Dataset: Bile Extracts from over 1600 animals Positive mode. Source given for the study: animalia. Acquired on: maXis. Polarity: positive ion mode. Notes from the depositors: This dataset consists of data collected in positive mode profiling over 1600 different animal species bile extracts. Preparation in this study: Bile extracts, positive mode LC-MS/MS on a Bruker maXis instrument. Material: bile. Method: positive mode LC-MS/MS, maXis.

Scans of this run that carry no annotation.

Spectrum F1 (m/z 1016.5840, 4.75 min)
strong (>30%): 464.2805 465.2850
medium (5-30%): 500.3016 482.2914 466.2825 501.3058 462.2657 522.2853 483.2926
weak (<5%): 480.2768 339.2647 463.2683 484.2921 502.3043 498.2882 504.2720 523.2902 467.2808 936.6183 401.3038

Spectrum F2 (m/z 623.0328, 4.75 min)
strong (>30%): 540.0059 623.0317 477.9888 558.0159
medium (5-30%): 475.9955 393.9693 455.9873 413.9768 415.9723 331.9517 541.0063 351.9579 289.9427
weak (<5%): 457.9795 395.9677 478.9847 287.9443 353.9561 333.9501 559.0204 290.9276 291.9388

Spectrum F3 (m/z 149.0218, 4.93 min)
strong (>30%): 121.0279 149.0205
medium (5-30%): 122.0295 111.0413
weak (<5%): 107.0742 111.0011

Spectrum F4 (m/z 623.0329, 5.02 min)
strong (>30%): 540.0074 623.0320 477.9892 558.0164
medium (5-30%): 393.9682 475.9951 455.9828 415.9703 413.9786 541.0079 331.9543 289.9388 351.9580 287.9519 457.9841 291.9405 353.9530 478.9827 329.9559
weak (<5%): 352.9472 333.9496 290.9223 373.9651 269.9355 602.0214 394.9737 391.9716 245.9360

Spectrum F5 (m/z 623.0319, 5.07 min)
strong (>30%): 540.0076 623.0310 477.9871 558.0177
medium (5-30%): 455.9866 475.9915 393.9722 413.9790 541.0118 415.9732 331.9511 351.9545 291.9382 478.9831 269.9388 539.9088 353.9526 457.9844 395.9663
weak (<5%): 311.9484 352.9447 290.9290 329.9571 292.9315 287.9468 289.9386 125.9883 391.9749 204.9760

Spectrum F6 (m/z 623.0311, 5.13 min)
strong (>30%): 623.0323 540.0053 477.9887 558.0159
medium (5-30%): 475.9964 455.9893 393.9649 413.9782 415.9729 541.0109 331.9549 351.9630 457.9839 289.9401 329.9581
weak (<5%): 353.9492 395.9668 559.0183 291.9437 373.9680 391.9716 352.9450 245.9339 371.9707 168.0009 269.9344 204.9743 287.9481

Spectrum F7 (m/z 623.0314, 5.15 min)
strong (>30%): 540.0059 623.0316 477.9882 558.0165
medium (5-30%): 393.9690 475.9945 455.9886 415.9721 413.9754 331.9522 541.0032 351.9539 353.9545 289.9435 290.9269 478.9802 457.9855 329.9585 269.9363
weak (<5%): 287.9437 352.9466 309.9467 373.9676 204.9716 311.9429 245.9363 349.9647 125.9895 290.0037

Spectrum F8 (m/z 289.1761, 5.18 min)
strong (>30%): 161.0940 219.1239 271.1629
medium (5-30%): 175.1078 160.0867 218.1155 105.0695 272.2025 220.1289 272.1622 133.0990 201.1115 121.0673 232.1800 251.1211 231.1767 176.1146 147.1022 162.0942 167.0149 204.1072
weak (<5%): 159.0841 150.0260 202.1173 133.0595 157.1013 162.0749 147.0792 257.0963 173.1231 142.0760 189.1054 205.0389 161.0464 182.1723 234.1918

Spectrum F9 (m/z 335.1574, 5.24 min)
strong (>30%): 235.0695 335.1587
medium (5-30%): 141.0869 144.1326 236.0730 219.1759 134.9801 271.1641 125.0932 151.1119 198.9658 180.9586 315.1843
weak (<5%): 277.1168 333.1978 216.9821 165.0932 147.0778 99.0200 205.0641 219.1534 179.0980 176.0976 144.1825 263.1652 195.1674 171.1174 276.1794 119.0836 159.1051 237.7676 138.0045 147.1186 237.0571

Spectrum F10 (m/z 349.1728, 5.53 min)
strong (>30%): 349.1732 249.0847
medium (5-30%): 221.0527 250.0878 219.1700 141.0853 321.1428 130.1558 149.0004 146.9783
weak (<5%): 148.9751 148.0952 95.0844 132.1042 220.1756 347.2260 191.1349 161.0871 199.0851 322.1379 107.0780 255.2080 255.2372 245.0770 164.0697 166.0808 95.0467 332.1795 203.0397 275.1570 301.0760 172.9816 264.1494 315.1438 177.1308 147.1172

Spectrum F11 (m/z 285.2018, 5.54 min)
strong (>30%): 285.2030
medium (5-30%): 142.0762 141.0664 184.0666 206.0563
weak (<5%): 230.1204 151.0353 204.0413 165.0321 170.0708 229.0500 263.0222 112.0460 171.0847 184.1206 181.0174 135.1081 140.0042 119.0789 213.1219 195.0699 178.0578 217.0444 158.1059 211.0585

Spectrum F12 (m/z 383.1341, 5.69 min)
strong (>30%): 365.2448 283.0462 383.1327
medium (5-30%): 366.2473 309.1855 163.1104 285.0482 189.1272 177.1270 161.1301 135.1153 191.1403 203.1416 367.2535 182.9567
weak (<5%): 215.1412 201.1217 231.1720 310.1957 147.1163 254.1259 133.0995 162.1291 205.1245 235.1061 141.0851 146.1011 145.1032 203.1104 119.0871 282.9866 187.1527 146.9787 161.0908 149.0815 281.1791

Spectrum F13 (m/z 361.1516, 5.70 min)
strong (>30%): 233.1901 130.1596
medium (5-30%): 234.1867 160.9701 163.1101 219.1689 184.0734 121.0975 175.1076 98.9792 237.1251 233.1355 275.2386 119.0867 301.1732 162.1075 191.1413 177.0458 146.1022 263.0580 287.0732 359.2329
weak (<5%): 124.9885 148.1228 149.0210 109.0705 139.0188 175.0393 247.1351 302.2429 157.0983 186.9892 189.1326 302.0453 107.0834 288.2338

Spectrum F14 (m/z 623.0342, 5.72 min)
strong (>30%): 540.0085 623.0324 477.9903 558.0156
medium (5-30%): 475.9918 393.9688 455.9882 413.9745 415.9691 541.0096 331.9511 457.9903 373.9660 351.9596 353.9514 478.9863 289.9382 421.2357 287.9482
weak (<5%): 329.9604 291.9389 269.9362 352.9485 125.9907 290.9236 559.0036 395.9668

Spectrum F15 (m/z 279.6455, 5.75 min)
strong (>30%): 184.0718
medium (5-30%): 216.9774 228.9768 104.1055 149.0129 240.0995 124.9990 190.9612 198.9671 167.0208 112.9899 258.0416 131.0013 185.0774 210.9685 254.9918 244.0261 181.0266 224.1064
weak (<5%): 246.9914 172.9472 234.9912 273.0055 154.9428 241.1102 192.9558 136.9279 163.0123 95.0850 224.0812 205.0399 240.0322 226.0143 105.1075 219.1734 150.0203

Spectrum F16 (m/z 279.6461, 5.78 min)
strong (>30%): 184.0713 216.9780
medium (5-30%): 228.9790 104.1052 149.0182 240.0970 246.9895 112.9908 190.9592 125.0006 219.1729 185.0806 121.1019 131.0002 167.0202 181.0271 234.9884 107.0852 224.0983 258.0410 154.9432
weak (<5%): 163.0271 273.0051 173.1374 124.9762 246.9570 244.0232 210.9673 272.9794 194.0565 138.9958 95.0801 136.9273 157.0971 228.9183 230.9955

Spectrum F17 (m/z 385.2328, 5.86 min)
strong (>30%): 98.9816 143.0069 199.0719 243.0970
medium (5-30%): 124.9953 190.9625 327.0745 187.0363 185.0565 269.1519 299.1640 213.1718 246.9849
weak (<5%): 101.0882 329.1763 196.1416 145.0914 329.1993 283.2598 228.9833 232.1723 271.1558 131.0881 107.0817 184.0730 149.0956 244.1145 178.0470 327.0321 182.9965 235.0077 119.0741 187.1478 200.0694 191.1366 105.0743

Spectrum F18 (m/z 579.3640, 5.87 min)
strong (>30%): 301.1752 271.1650
medium (5-30%): 302.1786 319.1860 272.1689 392.2465 392.7474 321.1598
weak (<5%): 321.6609 277.1619 407.2512 393.2479 303.1826 320.1883 407.7519 312.1543 286.1691 383.2409 231.1740 383.7410 356.7016 215.0820

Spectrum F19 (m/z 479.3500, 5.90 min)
strong (>30%): 449.3385 450.3423
medium (5-30%): 161.0947 231.1734 175.1098 451.3519
weak (<5%): 379.2598 162.0979 232.1782 243.1739 337.2157 267.1369 145.0629 378.2543 176.1149 147.0798 173.0953 147.1161 184.0728 281.1536 135.0778 133.0954 307.1633

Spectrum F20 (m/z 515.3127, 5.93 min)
strong (>30%): 459.2458 104.1044
medium (5-30%): 313.2725 146.9803 460.2498
weak (<5%): 478.3250 184.0741 415.2143 312.2867 479.3337 240.1002 478.2560 462.2658 216.9750 314.2758 449.1954 467.2061 337.2461 164.9911 105.1084

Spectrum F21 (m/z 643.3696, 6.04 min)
strong (>30%): 333.1780
medium (5-30%): 334.1820 277.1163
weak (<5%): 335.1812 278.1181 221.0514 233.0910

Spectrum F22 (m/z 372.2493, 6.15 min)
strong (>30%): 273.0384 216.9774
medium (5-30%): 329.0992 296.9455 299.0536 255.0310 190.9655 337.1104 353.0102 237.0133 283.2667 278.9376 198.9635 355.1118 311.0961 161.1335 204.0418 239.9865 234.1803
weak (<5%): 334.9969 270.9104 369.0298 197.9382 271.1774 318.9491 221.0612 270.9324 317.0201 274.0462 269.1826 208.9601 260.9201 355.2353 198.9424 199.0718 225.9658

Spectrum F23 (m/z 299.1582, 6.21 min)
strong (>30%): 98.9822
medium (5-30%): 199.0683 143.0088 124.9953
weak (<5%): 299.1594 116.9839 226.0840 200.0763 243.0954 201.0720 144.0201 161.0148 230.1344

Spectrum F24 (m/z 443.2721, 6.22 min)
strong (>30%): 199.0702 98.9825
medium (5-30%): 145.1198 124.9969 187.0346 243.0957 143.0076 299.1567 169.0254 343.1775
weak (<5%): 200.0709 287.1127 170.0251 101.0933 199.0203 399.2477 188.0401 144.0164 300.1610 231.0588 244.1010 116.9941 191.1328 187.0819 124.9636 341.2940 186.9740 344.1716 299.1012 243.0297 206.1588 340.3216 225.0758 200.0289 235.1847 145.0168

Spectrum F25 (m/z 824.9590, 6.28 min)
strong (>30%): 422.2332 421.2300 423.2357
medium (5-30%): 424.2385
weak (<5%): 321.1422 751.3262 322.1444 323.1485 425.2418 399.2488 752.3282 625.3315

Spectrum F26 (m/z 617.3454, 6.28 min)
strong (>30%): 355.1177 535.1739 461.0997 435.0845 379.0202 337.1083 273.0404
medium (5-30%): 299.1595 199.0737 222.0658 205.0398 536.1757 418.2185 399.2511 299.0572 353.0017 356.1197 436.0894 462.1045 334.9977 517.1602 361.0116 418.7241 373.1327 380.0182 216.9749 537.1796 296.9431 255.0299 368.1791
weak (<5%): 322.9662 381.0239 417.0816 400.2443 317.0681 561.1967

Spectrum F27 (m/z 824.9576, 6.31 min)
strong (>30%): 422.2330 421.2297 423.2356
medium (5-30%): 424.2378
weak (<5%): 321.1414 751.3262 322.1456 323.1459 425.2407 752.3294 399.2463

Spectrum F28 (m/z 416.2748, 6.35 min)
strong (>30%): 273.0392 216.9770 299.0538 355.1166
medium (5-30%): 296.9449 337.1066 198.9662 255.0292 379.0202 237.0157 353.0010 162.9447 322.9580 180.9565 281.0449 356.1139 190.9606 270.9262 234.9869 300.0598 373.1257 361.0149 334.9927 146.9784
weak (<5%): 274.0374 321.1484 217.9839 317.0764 278.9384 260.9225 252.9141 256.0296 154.9420 352.9451 221.0524 281.0087

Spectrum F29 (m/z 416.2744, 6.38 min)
strong (>30%): 273.0376 216.9772 299.0539 355.1156
medium (5-30%): 337.1072 296.9458 255.0283 198.9674 379.0193 353.0051 281.0384 190.9655 237.0166 162.9464 334.9898 300.0577 180.9525 321.1423 278.9264 361.0151
weak (<5%): 199.0728 317.0609 234.9839 146.9821 373.1260 274.0387 296.0600 360.9873 356.1266 381.1312 355.0387 256.0377 218.9906 247.1634 221.0469 416.2734

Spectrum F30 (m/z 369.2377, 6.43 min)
strong (>30%): 199.0715 98.9820 143.0072
medium (5-30%): 124.9964 219.1755 311.1967 101.0935 189.1246 216.9725 161.1265 103.0479 119.0784 116.9965 355.1028 148.0834 299.1621 174.1076
weak (<5%): 135.1053 166.0602 214.9313 299.0621 177.0485 329.1758 107.0887 200.0877 125.9988 165.0912 283.0634 157.9838 312.1732 220.1831 247.1684 121.1025 248.1227 207.1507 231.1681
